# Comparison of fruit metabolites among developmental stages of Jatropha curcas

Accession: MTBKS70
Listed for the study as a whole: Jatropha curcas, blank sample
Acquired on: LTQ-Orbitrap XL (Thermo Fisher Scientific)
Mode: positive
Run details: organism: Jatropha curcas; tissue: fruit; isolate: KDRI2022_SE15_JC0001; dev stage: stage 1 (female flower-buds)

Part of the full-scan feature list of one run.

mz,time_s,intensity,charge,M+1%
438.209,756,1.5e5,-,-
333.177,756,1.5e5,-,-
459.170,756,9.3e4,1,16
335.091,756,8.2e4,-,-
152.056,757,3.2e5,-,-
203.139,757,2.5e5,-,-
202.107,757,9.8e4,-,-
206.045,757,8.8e4,-,-
464.081,759,4.0e5,1,17
204.087,759,2.4e5,-,-
206.531,759,1.9e5,-,-
239.102,759,1.3e5,-,-
352.112,759,1.1e5,-,-
464.176,759,8.7e4,-,-
446.151,761,2.8e5,1,16
214.517,761,1.5e5,2,17
778.226,761,1.1e5,-,-
404.048,761,9.5e4,-,-
290.171,761,8.7e4,-,-
269.088,763,3.4e5,1,13
253.128,763,2.4e5,1,14
137.046,763,2.4e5,-,-
352.055,763,2.3e5,2,25
285.096,763,2.1e5,-,-
276.155,763,1.3e5,-,-
274.176,763,1.2e5,-,-
567.190,763,9.5e4,-,-
189.123,765,4.1e5,-,-
948.248,765,2.4e5,1,41
689.114,765,1.2e5,1,25
521.198,765,1.1e5,-,-
202.119,765,9.3e4,-,-
526.078,765,8.7e4,2,44
284.090,765,8.6e4,-,-
601.162,765,8.3e4,-,-
344.066,765,8.0e4,-,-
171.029,767,6.0e5,1,8
403.045,767,5.3e5,-,-
665.156,767,5.2e5,1,27
527.061,767,5.2e5,1,25
355.063,767,4.1e5,1,12
325.113,767,3.9e5,1,11
687.138,767,3.9e5,1,21
258.145,767,3.8e5,1,9
371.037,767,3.4e5,1,17
495.134,767,3.3e5,1,21
357.039,767,2.2e5,-,-
518.092,767,1.7e5,2,52
180.087,767,1.7e5,-,-
684.129,767,1.5e5,2,69
703.112,767,1.4e5,1,27
976.452,767,1.2e5,2,113
378.139,767,8.3e4,-,-
189.076,768,2.3e5,-,-
252.109,768,1.7e5,-,-
449.069,768,1.5e5,-,-
171.065,768,1.3e5,-,-
638.149,770,5.2e5,1,28
200.128,770,4.8e5,1,11
286.092,770,3.3e5,1,10
302.171,770,1.7e5,1,13
292.102,770,1.3e5,-,-
383.144,772,4.1e5,1,20
284.134,772,2.9e5,-,-
298.149,772,2.1e5,-,-
323.069,772,9.9e4,-,-
263.112,772,9.4e4,-,-
293.113,772,8.6e4,-,-
291.118,772,8.1e4,-,-
375.187,774,8.9e4,-,-
332.181,776,7.7e5,1,16
261.144,776,5.6e5,1,12
177.034,776,3.5e5,-,-
256.118,776,2.8e5,1,12
491.198,776,1.2e5,-,-
250.050,776,1.0e5,1,24
306.165,778,3.0e5,-,-
259.074,778,1.4e5,-,-
429.160,778,8.9e4,-,-
114.055,778,7.9e4,-,-
371.144,780,1.8e5,1,14
188.092,780,1.1e5,-,-
334.160,780,8.1e4,-,-
203.139,782,4.4e5,1,6
177.034,782,3.5e5,-,-
204.027,782,2.4e5,-,-
263.160,782,2.0e5,1,13
221.092,782,1.9e5,-,-
176.032,782,1.7e5,-,-
279.101,782,1.6e5,-,-
361.171,782,8.1e4,-,-
189.123,784,3.9e5,1,18
389.203,784,1.8e5,1,14
245.149,784,1.4e5,1,11
151.096,784,1.4e5,-,-
481.105,784,1.4e5,1,16
541.281,784,1.2e5,-,-
223.057,784,9.6e4,-,-
262.165,784,9.3e4,-,-
434.213,786,1.4e5,1,13
234.097,786,1.1e5,-,-
189.123,787,8.2e5,1,9
193.107,787,2.4e5,-,-
175.096,787,9.4e4,-,-
263.089,787,9.3e4,-,-
314.144,789,5.0e5,1,12
512.161,789,2.6e5,1,19
328.160,789,2.2e5,1,13
290.171,789,2.1e5,1,17
297.118,789,1.9e5,-,-
348.129,789,1.8e5,-,-
149.081,789,1.7e5,-,-
135.065,789,1.1e5,-,-
549.192,791,2.9e5,1,25
370.113,791,2.3e5,1,17
208.060,791,1.9e5,-,-
269.081,791,9.4e4,-,-
532.166,791,8.1e4,-,-
298.149,793,7.0e5,1,9
538.127,793,6.8e5,1,23
293.113,793,2.7e5,-,-
347.192,793,1.7e5,-,-
303.145,793,1.6e5,-,-
166.121,793,1.5e5,-,-
190.144,793,1.1e5,-,-
350.108,795,8.0e5,1,13
159.076,795,3.2e5,-,-
177.034,795,3.0e5,-,-
206.102,795,2.9e5,-,-
403.045,795,1.7e5,1,14
682.182,795,1.2e5,1,21
188.115,795,9.4e4,-,-
449.069,795,8.5e4,-,-
416.141,795,8.2e4,-,-
355.063,795,8.1e4,-,-
146.081,796,5.7e5,1,6
348.176,796,8.8e4,-,-
128.071,796,8.6e4,-,-
206.531,798,1.1e5,-,-
276.155,798,9.5e4,-,-
331.197,800,1.1e5,-,-
334.160,800,1.1e5,-,-
171.029,800,1.1e5,-,-
212.092,802,8.1e5,1,10
346.197,802,2.0e5,1,15
163.042,802,9.3e4,-,-
521.245,805,3.2e5,1,22
234.097,805,1.9e5,-,-
312.128,805,1.8e5,-,-
296.124,805,9.3e4,-,-
385.170,806,2.9e5,1,14
237.133,806,2.3e5,-,-
219.122,806,1.7e5,-,-
253.128,806,1.4e5,-,-
161.081,806,1.2e5,-,-
492.995,806,1.1e5,-,-
510.021,808,6.1e5,1,13
207.086,808,2.3e5,-,-
430.064,808,1.9e5,-,-
189.076,808,1.1e5,-,-
195.123,808,1.1e5,-,-
186.118,808,9.8e4,-,-
205.107,808,9.3e4,-,-
527.048,810,4.1e5,-,-
285.083,810,9.1e4,-,-
263.112,810,8.6e4,-,-
389.203,810,7.9e4,-,-
177.034,812,3.4e5,-,-
269.113,812,2.5e5,1,18
430.191,812,2.3e5,-,-
298.149,812,2.0e5,1,13
304.150,812,1.2e5,-,-
317.182,812,1.0e5,-,-
512.160,812,9.6e4,-,-
318.166,814,9.5e4,-,-
650.149,816,1.2e5,1,25
994.968,816,8.6e4,2,126
361.124,816,7.9e4,-,-
215.139,818,5.2e5,1,12
440.076,818,3.1e5,1,20
756.245,818,2.0e5,1,44
763.177,818,1.8e5,1,40
206.048,818,1.6e5,-,-
392.095,818,1.5e5,-,-
408.069,818,1.1e5,-,-
226.071,818,9.3e4,-,-
739.219,820,5.9e5,1,37
387.139,820,2.6e5,1,17
394.071,820,2.4e5,1,22
300.107,820,2.2e5,1,12
296.124,820,1.0e5,-,-
419.213,820,9.2e4,-,-
202.144,822,2.1e5,-,-
510.181,822,1.5e5,1,25
220.154,824,3.4e5,-,-
166.123,824,2.5e5,-,-
239.102,824,2.3e5,-,-
286.092,825,2.9e5,1,16
312.129,825,1.7e5,-,-
362.155,825,1.1e5,-,-
121.122,827,8.4e5,-,-
144.065,827,7.0e5,-,-
286.128,827,4.2e5,1,12
305.065,827,3.8e5,1,18
334.161,827,2.0e5,-,-
447.208,827,1.6e5,-,-
323.076,827,1.3e5,-,-
184.133,827,1.2e5,-,-
278.033,827,1.1e5,-,-
106.065,827,7.9e4,-,-
611.139,829,4.9e5,1,29
350.108,829,3.5e5,1,12
259.129,829,2.8e5,1,11
253.118,829,2.0e5,-,-
403.045,829,1.6e5,1,20
286.139,829,1.2e5,-,-
310.140,829,1.1e5,-,-
169.049,829,1.0e5,-,-
320.181,829,1.0e5,-,-
361.171,829,1.0e5,-,-
260.160,829,9.5e4,-,-
355.063,829,9.3e4,-,-
512.161,831,5.6e5,1,19
288.192,833,1.3e5,-,-
177.034,835,3.7e5,-,-
150.073,835,2.5e5,-,-
345.144,835,1.7e5,-,-
283.129,835,9.6e4,-,-
317.182,835,8.0e4,-,-
173.076,837,5.1e5,2,21
348.176,837,2.6e5,1,16
375.187,837,1.4e5,-,-
433.229,837,1.4e5,-,-
218.060,837,1.3e5,-,-
497.115,837,1.0e5,-,-
246.145,837,9.8e4,-,-
318.202,837,8.4e4,-,-
418.170,839,1.8e5,-,-
362.192,839,1.6e5,1,16
275.076,839,1.5e5,-,-
267.134,839,9.5e4,-,-
304.150,841,1.4e5,-,-
332.181,841,9.6e4,-,-
312.129,843,1.3e5,-,-
220.118,843,9.5e4,-,-
145.086,845,5.5e5,-,-
342.176,845,4.3e5,1,14
297.108,845,3.8e5,1,13
349.107,845,2.0e5,-,-
276.155,845,1.9e5,-,-
390.187,845,1.6e5,-,-
347.131,845,1.3e5,-,-
101.060,845,1.2e5,-,-
493.155,845,1.2e5,-,-
395.112,845,9.4e4,-,-
568.137,845,8.7e4,-,-
127.075,845,8.5e4,-,-
318.166,847,1.9e5,1,15
376.171,847,1.4e5,-,-
303.166,847,9.4e4,-,-
329.128,849,1.6e5,-,-
216.159,849,9.1e4,-,-
121.086,851,3.3e5,1,12
245.065,851,2.5e5,-,-
472.166,851,1.9e5,1,19
327.064,851,1.6e5,-,-
262.092,851,1.6e5,-,-
281.113,851,1.5e5,-,-
345.089,851,1.3e5,-,-
982.452,851,1.1e5,2,98
345.072,851,1.1e5,-,-
311.123,851,1.0e5,-,-
227.055,851,9.6e4,-,-
475.102,851,9.5e4,-,-
209.044,851,9.1e4,-,-
706.182,853,4.1e5,1,37
415.045,853,2.5e5,1,18
664.172,853,2.2e5,1,19
149.060,853,2.1e5,-,-
153.018,853,1.8e5,-,-
153.017,853,1.7e5,-,-
456.071,853,1.3e5,-,-
364.055,853,1.3e5,-,-
713.114,853,1.1e5,-,-
233.044,853,9.9e4,-,-
212.531,853,9.7e4,-,-
461.050,853,8.1e4,-,-
446.129,854,2.9e5,1,21
260.160,854,2.0e5,-,-
467.082,854,1.8e5,1,23
540.192,854,1.7e5,1,21
103.075,854,1.2e5,-,-
332.589,854,8.2e4,-,-
288.192,856,1.9e5,-,-
138.112,856,1.2e5,-,-
166.144,856,8.4e4,-,-
444.732,856,8.1e4,-,-
246.097,858,2.7e5,1,11
1061.256,858,2.4e5,1,60
290.171,858,2.1e5,1,13
345.144,858,1.9e5,-,-
296.824,858,1.8e5,3,50
186.076,858,1.0e5,-,-
709.082,858,1.0e5,-,-
500.140,858,8.8e4,-,-
406.035,860,7.2e5,1,19
282.019,860,6.6e5,1,10
425.066,860,4.3e5,1,19
301.050,860,2.6e5,1,12
317.182,860,2.3e5,-,-
348.176,860,2.3e5,1,14
535.029,860,2.1e5,-,-
383.019,860,2.0e5,-,-
246.145,860,1.8e5,-,-
173.076,860,1.8e5,2,20
361.139,860,1.5e5,-,-
182.081,860,1.3e5,-,-
376.171,860,1.2e5,-,-
171.029,860,1.1e5,-,-
1123.677,860,1.0e5,1,72
182.985,860,8.1e4,-,-
367.150,862,5.3e5,1,18
181.073,862,3.8e5,2,18
540.612,862,3.1e5,-,-
422.159,862,1.8e5,1,16
435.147,862,1.4e5,-,-
347.192,862,1.1e5,-,-
395.154,862,9.9e4,-,-
304.186,862,9.5e4,-,-
605.272,862,8.2e4,3,74
413.165,864,6.9e5,1,17
1013.270,864,5.1e5,1,59
219.134,864,5.0e5,-,-
430.191,864,3.9e5,1,18
327.064,864,1.4e5,-,-
320.181,864,1.2e5,-,-
375.187,864,8.2e4,-,-
359.229,864,7.9e4,-,-
243.181,866,1.3e5,-,-
362.144,866,1.1e5,-,-
318.202,866,1.0e5,-,-
465.102,868,7.9e5,1,23
121.122,868,7.4e5,-,-
483.113,868,5.6e5,1,22
159.065,868,2.4e5,-,-
362.192,868,2.0e5,1,15
274.176,868,1.3e5,-,-
177.076,868,1.1e5,-,-
304.150,868,7.9e4,-,-
215.102,870,2.2e5,1,8
430.064,870,2.0e5,-,-
116.053,870,1.2e5,-,-
145.086,870,1.1e5,-,-
307.138,870,9.6e4,-,-
311.993,872,2.4e5,1,10
325.149,872,9.9e4,-,-
331.024,872,8.8e4,-,-
120.081,874,4.4e5,-,-
332.181,874,3.2e5,1,14
390.187,874,2.3e5,-,-
320.127,874,1.5e5,-,-
181.049,874,1.3e5,-,-
867.213,876,5.8e5,1,46
757.197,876,4.0e5,1,38
199.060,876,2.8e5,-,-
362.127,876,9.7e4,1,14
180.136,876,9.3e4,-,-
415.218,876,8.1e4,-,-
246.145,877,2.1e5,-,-
149.060,877,1.7e5,-,-
396.165,877,1.3e5,-,-
319.102,877,8.6e4,-,-
490.228,879,2.8e5,1,15
166.093,879,2.7e5,-,-
654.203,879,2.7e5,1,33
166.079,879,2.2e5,-,-
506.150,879,1.6e5,1,28
163.096,879,1.3e5,-,-
166.094,879,9.2e4,-,-
166.077,879,8.7e4,-,-
166.075,879,8.2e4,-,-
472.181,880,8.4e5,1,23
324.129,880,5.4e5,1,12
192.581,880,3.3e5,2,24
382.171,880,2.2e5,1,18
422.159,880,1.9e5,-,-
167.083,880,1.8e5,-,-
260.160,880,1.7e5,-,-
474.197,880,1.7e5,1,14
127.039,880,1.2e5,-,-
984.168,880,1.2e5,1,47
547.250,880,1.1e5,-,-
184.068,880,9.8e4,-,-
166.090,882,3.1e5,-,-
354.155,882,2.2e5,-,-
290.171,882,2.0e5,1,13
458.202,882,9.9e4,-,-
189.076,884,2.8e5,-,-
326.144,884,2.5e5,-,-
206.102,884,1.7e5,-,-
